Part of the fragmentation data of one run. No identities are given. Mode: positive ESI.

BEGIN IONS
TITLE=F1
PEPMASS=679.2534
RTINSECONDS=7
337.1042 44
338.1086 8
365.1365 100
366.1379 18
367.1424 5
END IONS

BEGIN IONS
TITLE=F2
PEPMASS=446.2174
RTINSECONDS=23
86.0969 48
87.0991 3
132.1016 100
133.1045 9
149.0602 31
150.0640 3
337.1062 6
END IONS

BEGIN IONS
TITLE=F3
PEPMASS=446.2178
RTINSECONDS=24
86.0969 40
132.1012 100
149.0612 22
203.0538 5
233.0763 11
337.1058 6
END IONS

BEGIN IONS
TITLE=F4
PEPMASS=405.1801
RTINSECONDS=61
143.1091 5
163.0735 6
181.0542 6
199.0633 44
217.0292 6
217.0743 100
218.0810 10
219.0740 4
227.0634 15
235.0843 36
236.0892 5
245.0361 9
245.0687 82
246.0735 5
263.0774 42
264.0851 5
END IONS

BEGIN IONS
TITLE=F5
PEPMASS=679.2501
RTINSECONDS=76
337.1043 54
338.1090 9
365.1355 100
366.1396 29
367.1411 3
END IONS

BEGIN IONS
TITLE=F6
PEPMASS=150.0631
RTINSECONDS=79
77.0381 18
95.0491 21
105.0362 100
106.0386 11
END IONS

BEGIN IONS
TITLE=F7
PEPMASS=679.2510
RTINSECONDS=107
337.1039 62
338.1081 9
365.1358 100
366.1390 26
367.1436 4
END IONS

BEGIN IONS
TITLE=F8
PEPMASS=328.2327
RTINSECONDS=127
105.0334 33
133.0846 10
149.0593 100
177.1047 5
END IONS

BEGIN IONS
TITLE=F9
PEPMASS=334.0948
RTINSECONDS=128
105.0332 29
106.0381 4
149.0589 100
150.0620 9
END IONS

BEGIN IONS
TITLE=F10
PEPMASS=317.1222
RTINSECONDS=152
105.0330 32
149.0596 100
150.0624 10
152.0466 4
167.0700 9
178.0620 8
179.0347 3
181.0853 3
182.0566 15
194.0567 13
195.0606 3
197.0813 13
209.0797 5
END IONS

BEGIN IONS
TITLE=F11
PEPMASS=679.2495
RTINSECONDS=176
337.1038 51
338.1085 9
365.1349 100
366.1367 18
END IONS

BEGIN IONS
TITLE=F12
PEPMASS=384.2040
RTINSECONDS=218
107.0504 14
133.0855 12
149.0587 11
151.0497 11
225.0437 15
233.0726 11
251.0818 14
277.0913 13
365.1956 19
381.1785 12
381.6945 20
382.1914 14
384.2040 100
END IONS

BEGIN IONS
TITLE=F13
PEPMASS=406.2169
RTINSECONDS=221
105.0340 18
149.0555 9
163.0770 8
215.0187 13
233.0781 28
234.0836 10
249.0473 9
267.0508 10
277.1010 11
285.0642 8
391.2136 8
403.2108 20
403.7147 36
404.2056 10
406.2160 100
END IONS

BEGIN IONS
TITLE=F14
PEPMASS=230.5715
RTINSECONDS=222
56.9668 4
77.0389 7
95.0484 12
105.0335 100
106.0363 12
116.9998 3
149.0595 54
150.0630 6
160.9912 22
163.0278 6
179.0010 40
180.0063 4
181.0375 5
197.0119 74
198.0159 7
215.0224 93
216.0257 10
END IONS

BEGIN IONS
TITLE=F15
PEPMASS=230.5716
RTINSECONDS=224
77.0385 7
95.0487 12
105.0338 96
106.0371 11
116.9995 4
145.0177 4
149.0591 50
150.0624 9
160.9905 17
163.0285 7
179.0020 39
180.0045 3
197.0117 65
198.0152 6
215.0221 100
216.0271 8
END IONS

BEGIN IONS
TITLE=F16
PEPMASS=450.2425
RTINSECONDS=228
87.0326 3
105.0316 6
133.0849 6
144.0788 3
149.0598 10
215.0236 6
218.1008 3
225.1129 3
230.0748 5
233.0746 7
234.0808 3
239.1226 3
240.1120 3
267.0452 3
277.0907 3
285.0627 7
425.2291 5
447.2332 26
447.7340 22
448.2463 6
448.7374 4
450.2436 100
END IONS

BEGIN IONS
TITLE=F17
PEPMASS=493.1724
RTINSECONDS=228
151.0372 4
179.0006 7
181.0496 4
185.0823 3
197.0121 9
215.0227 21
249.0442 3
257.1048 3
267.0529 17
273.1019 4
275.1169 4
279.1362 4
281.1695 5
283.0852 20
283.1552 4
285.0642 29
301.0951 100
302.0998 12
303.0310 16
303.1010 3
319.1072 25
491.2580 4
END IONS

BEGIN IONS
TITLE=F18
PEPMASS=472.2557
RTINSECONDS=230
89.0593 12
133.0886 12
144.0759 8
149.0594 3
166.0875 3
209.0744 3
215.0250 3
221.1370 3
233.0772 18
259.0890 3
261.1067 10
262.1174 5
263.1236 5
265.1392 5
275.0848 3
277.1034 3
285.0685 3
447.7375 3
469.2497 30
469.7532 17
470.2584 8
472.2561 100
END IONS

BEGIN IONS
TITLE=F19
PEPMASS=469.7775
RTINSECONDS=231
89.0600 48
105.0334 23
133.0851 29
144.0774 24
177.1104 32
179.0001 16
215.0250 19
229.0780 17
233.0739 34
245.0758 17
261.1073 30
263.0878 16
265.1417 17
277.0948 23
285.0674 15
293.1384 18
301.0952 19
449.2483 19
467.1920 18
467.2613 100
468.2121 24
468.2551 35
END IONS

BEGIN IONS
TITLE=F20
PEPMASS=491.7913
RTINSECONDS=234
89.0588 42
133.0669 20
133.0870 100
144.0769 34
149.0552 21
177.1113 53
233.0788 30
265.1427 38
267.0527 28
281.1758 21
283.1471 29
301.0965 22
303.1397 50
304.1447 23
321.1171 20
469.2445 24
489.2677 59
END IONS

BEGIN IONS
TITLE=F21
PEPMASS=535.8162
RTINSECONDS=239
89.0583 81
102.0679 24
124.0804 28
133.0854 100
144.0760 18
155.0969 18
177.1120 41
261.1060 18
277.0992 46
277.1403 19
279.1596 21
293.0993 17
317.0901 17
325.1283 72
325.1616 28
333.0617 17
337.1050 96
338.1100 25
443.1920 19
533.2825 29
END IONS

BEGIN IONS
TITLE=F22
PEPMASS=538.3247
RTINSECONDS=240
89.0594 58
102.0676 48
124.0800 31
133.0854 85
149.0586 25
177.1119 60
221.1395 22
243.0895 21
259.0822 18
261.1026 57
277.0969 23
325.1284 22
325.1638 20
326.1622 16
333.1762 16
337.1039 100
338.1082 22
535.2427 18
535.2861 84
535.7846 23
536.2455 17
536.2846 19
END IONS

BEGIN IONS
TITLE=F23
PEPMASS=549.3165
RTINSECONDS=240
89.0594 6
133.0857 9
144.0772 3
177.1122 5
233.0798 14
337.1043 100
338.1083 19
365.1373 5
END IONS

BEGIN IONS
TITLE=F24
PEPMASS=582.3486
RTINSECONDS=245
87.0419 14
89.0603 44
102.0680 12
133.0855 74
137.0553 13
146.0944 19
177.1143 13
259.0760 12
265.1413 18
267.0562 13
267.1170 12
267.1559 100
268.1588 20
337.0674 13
337.1050 69
338.1075 34
365.1390 11
558.0169 17
579.2709 13
579.3244 48
579.8104 17
580.3439 15
END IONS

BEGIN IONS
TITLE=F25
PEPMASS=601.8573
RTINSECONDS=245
89.0596 46
133.0858 100
144.0744 23
146.0953 13
166.0923 21
177.1126 42
262.1178 14
283.1732 16
287.1248 18
289.1390 27
291.1538 24
317.1112 16
319.1519 16
323.1840 16
337.1041 27
338.1141 14
365.1341 41
366.1496 19
407.0575 85
409.0616 15
END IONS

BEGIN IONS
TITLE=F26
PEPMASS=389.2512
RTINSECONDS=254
123.0450 3
125.0932 3
217.0813 18
235.0893 4
247.0850 3
251.0776 4
265.0957 3
267.0562 3
305.0766 3
333.1689 3
337.1152 4
387.1734 3
387.2358 5
389.2502 100
END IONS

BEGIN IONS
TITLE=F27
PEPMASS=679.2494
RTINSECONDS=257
335.1828 11
337.1045 57
338.1085 13
365.1353 100
365.1926 5
366.1392 27
367.1433 5
367.2074 4
END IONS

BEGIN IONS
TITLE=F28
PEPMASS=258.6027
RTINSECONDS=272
95.0488 4
105.0334 100
106.0367 10
112.9901 3
160.9912 13
163.0752 37
164.0791 6
179.0023 27
197.0122 51
198.0176 4
211.0271 7
215.0227 73
216.0280 6
229.0382 4
233.0323 5
END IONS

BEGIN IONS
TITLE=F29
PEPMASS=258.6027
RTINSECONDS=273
95.0498 3
105.0336 100
106.0379 11
160.9921 5
163.0753 35
164.0782 5
179.0014 19
197.0126 38
198.0147 3
215.0228 49
216.0267 6
229.0406 5
233.0306 3
END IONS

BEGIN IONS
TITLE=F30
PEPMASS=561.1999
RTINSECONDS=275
179.0020 13
197.0131 16
215.0227 33
237.0421 5
255.0534 6
261.1109 30
262.1143 4
277.0737 10
295.0851 34
296.0863 7
313.0936 42
314.0887 5
319.1485 5
321.1663 19
323.0797 100
323.1455 5
323.1830 10
324.0858 13
325.1994 6
337.1071 11
341.0901 51
342.0940 13
END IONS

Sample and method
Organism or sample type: Homo sapiens
Instrument: maXis
Preparation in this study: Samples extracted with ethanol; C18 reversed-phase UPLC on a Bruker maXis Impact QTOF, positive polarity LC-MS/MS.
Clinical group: healthy late preterm infant
Method: C18 RP-UPLC maXis Impact positive mode
Material: skin swab
